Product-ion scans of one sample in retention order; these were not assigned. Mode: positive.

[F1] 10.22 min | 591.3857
strong (>30%): 591.3875 479.2585 531.3661 211.0593 310.3114
medium (5-30%): 588.5481 419.2355 589.4051 195.0577 165.0497 193.0442 213.0734 418.2348 480.2590 104.9463 175.0932 269.1574 209.0714

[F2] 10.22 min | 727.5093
strong (>30%): 184.0709 120.9617
medium (5-30%): 585.4938 565.5502 687.4344 725.5377 587.4952 337.2729 209.2008 588.5412 199.1210 137.1320 605.5659 190.0211 195.0744 279.0966 171.9848 308.2931

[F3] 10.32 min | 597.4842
strong (>30%): 225.0741 207.0615 264.1215
medium (5-30%): 179.0670 161.0560 281.1376 226.0745 189.0518 262.1044 488.2968 237.1255 243.0867 236.1254 265.1248 299.1462 192.1377 376.1729 117.0649

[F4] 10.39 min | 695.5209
strong (>30%): 320.1487 302.1376
medium (5-30%): 321.1534 274.1432 303.1448 640.4570 376.2111 693.4788 292.1542 251.0902 320.1938 322.1553 256.1530 588.3591 184.0690 180.1137 228.1348 252.0938

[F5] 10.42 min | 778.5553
strong (>30%): 346.1651 101.0662 364.1703 420.2496
medium (5-30%): 347.1652 775.6163 272.1663 228.1360 184.0718 723.4927 102.0713 277.1011 124.0997 221.0755 158.9612 233.0867 393.2443 775.4835

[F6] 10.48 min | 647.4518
strong (>30%): 647.4496
medium (5-30%): 535.3254 264.2680 352.2831 423.1978 536.3297 337.3454 262.2514 156.0602 644.6152 443.0379 310.2974 351.3045 193.1972 243.0056 645.4612 115.0817 225.8814

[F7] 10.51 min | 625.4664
strong (>30%): 253.0705 181.0461 235.0576 209.0799 163.0721
medium (5-30%): 264.2701 230.1374 300.3010 145.0609 203.0255 225.0770 179.0663 236.0585 349.2409 162.0668 209.1092 177.1064 191.0697

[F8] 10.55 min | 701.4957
strong (>30%): 701.4993 184.0708
medium (5-30%): 320.1488 563.5002 589.3755 605.5540 119.0770 669.4197 316.0751 185.1254 109.0938 640.4645 564.5078 285.3000 310.1307 377.2198 314.0392 397.3015

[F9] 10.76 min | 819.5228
strong (>30%): 819.5204 816.5555
medium (5-30%): 184.0709 817.5619 759.5022 362.1519 458.2532 323.1123 756.5375 635.0313 290.7328 305.0963 266.1171 125.1272 253.0825 348.2421 164.0034 287.1039

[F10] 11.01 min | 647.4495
strong (>30%): 647.4480
medium (5-30%): 535.3216 304.1559 193.0450 286.1399 211.0561 229.0679 536.3364 216.9224 251.1605 535.3655 121.0582 304.1507 265.2690 292.2264 441.2818 645.5156 212.0777

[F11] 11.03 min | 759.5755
strong (>30%): 759.5781 184.0716
medium (5-30%): 647.4465 756.5494 253.0695 698.4852 254.0733 755.5558 164.9879 185.0888 328.8452 295.0780 191.0673 277.1417 415.2333 233.0844 365.2994 757.5632

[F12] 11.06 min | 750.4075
strong (>30%): 709.3820 710.3856 711.3804
medium (5-30%): 712.3787 253.0706 606.5576 611.4954 748.5013 709.4491 694.3842 348.9520 709.5089 127.0800 708.7923 746.4794 748.6075 184.0754 271.0864

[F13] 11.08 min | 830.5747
strong (>30%): 830.5746 828.5630
medium (5-30%): 295.1175 770.5403 184.0712 332.1428 334.1627 335.1724 827.6087 771.5772 768.5444 297.1331 336.1740 277.1002 464.3017 771.5428 393.1740 169.1191

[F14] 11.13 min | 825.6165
strong (>30%): 101.0657 352.1752 334.1645 464.3000
medium (5-30%): 289.1655 374.1614 647.4359 353.1767 768.5381 200.1183 101.0906 541.9297 335.1502 350.1611 619.5527 102.0688 283.1196 206.8899

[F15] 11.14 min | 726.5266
strong (>30%): 294.1315 101.0661 295.1342 120.9610
medium (5-30%): 683.4617 312.1361 605.5782 627.5279 666.4993 657.5043 244.0970 226.9542 477.3190 723.5063 227.9590 164.0670 203.1187 269.0990

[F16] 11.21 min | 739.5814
strong (>30%): 269.1013 251.0898 308.1475
medium (5-30%): 233.0817 348.1466 270.1041 381.2260 290.1387 309.1523 205.0829 306.1315 326.1600 252.0940 223.0916 184.0719 280.1475 121.0976 599.5032

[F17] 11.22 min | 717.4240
strong (>30%): 497.2755 717.4277
medium (5-30%): 498.2838 243.1310 499.2848 657.4976 137.0925 441.2213 163.1059 649.4586 206.8870 579.5135 715.5715 563.4299 254.1175 329.2589 375.2510 238.0200

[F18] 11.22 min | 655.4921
strong (>30%): 655.4901
medium (5-30%): 337.1911 138.0882 615.9903 179.0674 321.1610 225.0682 440.3295 326.1785 595.4482 273.1741 124.0820 185.1099 264.2717 544.3802 158.9604 377.1788 478.3276

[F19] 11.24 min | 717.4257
strong (>30%): 497.2808 498.2790
medium (5-30%): 717.4257 184.0741 441.2131 499.3347 221.1607 218.9350 133.0954 307.7178 194.1539 461.9840 499.2864 364.2030 466.5069 477.3284 280.1539 283.2668

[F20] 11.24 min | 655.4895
strong (>30%): 655.4880
medium (5-30%): 477.3135 444.3893 238.1796 283.2702 548.8047 97.1169 177.1115 205.0868 506.9460 82.0690 236.0491 304.9726 334.2410 337.2733 225.0751 323.1628 354.3036

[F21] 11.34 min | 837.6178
strong (>30%): 346.1623 364.1754 184.0726 834.5419
medium (5-30%): 318.1651 365.1758 347.1736 477.3212 300.1544 328.1523 782.5449 282.1534 465.2104 277.0966 206.8867 747.4863 146.9822 310.1421

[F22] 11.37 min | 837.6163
strong (>30%): 346.1631 364.1747
medium (5-30%): 318.1644 365.1787 477.3062 295.1247 347.1703 364.2274 319.1774 300.1592 158.9687 196.1308 283.1494 124.9314 310.1772 284.1718 362.1476 385.1694

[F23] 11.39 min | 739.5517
strong (>30%): 101.0652 251.0905
medium (5-30%): 308.1506 311.1108 184.0696 739.5602 269.1024 164.0037 391.2866 576.4328 575.4395 232.1989 252.0958 288.1192 204.1489 736.5619 290.1350 135.0892

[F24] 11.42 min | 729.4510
strong (>30%): 661.4611 184.0734
medium (5-30%): 601.4437 663.4791 662.4712 659.4990 247.1624 296.9058 121.0929 453.9479 438.2294 526.2413 270.0910 125.0226 602.4496 340.2128 258.0108 471.8369

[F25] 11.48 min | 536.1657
strong (>30%): 299.0603 281.0523 149.0421 344.9741 225.0420 300.0638 415.0378
medium (5-30%): 147.0609 359.0231 282.2764 239.0952 299.3044 167.0527 301.0615 223.0562 174.0457 221.0817 417.0271

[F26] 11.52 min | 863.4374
strong (>30%): 863.4412
medium (5-30%): 429.2442 119.0836 573.3105 428.2490 861.6749 95.0415 120.1127 320.1401 366.2067 314.1566 477.3323 116.0517 504.2726 146.9751 860.7339 553.8873 129.0488

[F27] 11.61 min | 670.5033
strong (>30%): 670.5024
medium (5-30%): 558.3732 559.3767 447.2627 446.2485 226.9548 250.1469
weak (<5%): 123.1134 203.1273 410.2892 348.1494 362.6553 175.1277 415.1757 311.3013 560.3891 177.0891 176.0576

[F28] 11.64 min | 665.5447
strong (>30%): 276.1222 204.1349
medium (5-30%): 663.4665 177.1229 248.1262 294.1319 250.1374 558.3795 265.2785 277.1284 294.1730 208.0659 342.2107 550.3287 121.0595 190.1145 602.4409 662.4697

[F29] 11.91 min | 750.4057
strong (>30%): 709.3797 711.3806 710.3871
medium (5-30%): 712.3814 607.5504 465.2379 82.8996 748.4955 279.1237 184.0766 567.1028 568.4527 193.0782 124.9317 747.5023 165.1051 747.3359 609.5694

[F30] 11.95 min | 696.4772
strong (>30%): 623.3910 624.3905 645.3687 511.2599 567.3265 693.5381 694.6322
medium (5-30%): 455.1940 694.5266 568.3291 623.5085 513.2727 226.9550 625.3854 635.5834 170.0278 372.2926 224.0118

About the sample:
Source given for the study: Homo sapiens
Instrument: maXis
Study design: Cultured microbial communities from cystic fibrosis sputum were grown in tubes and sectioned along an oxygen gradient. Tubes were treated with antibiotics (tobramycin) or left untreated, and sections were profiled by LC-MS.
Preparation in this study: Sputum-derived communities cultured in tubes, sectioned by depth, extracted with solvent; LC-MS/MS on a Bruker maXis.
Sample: material: sputum culture section
Dataset: 3D WinCF Tubes
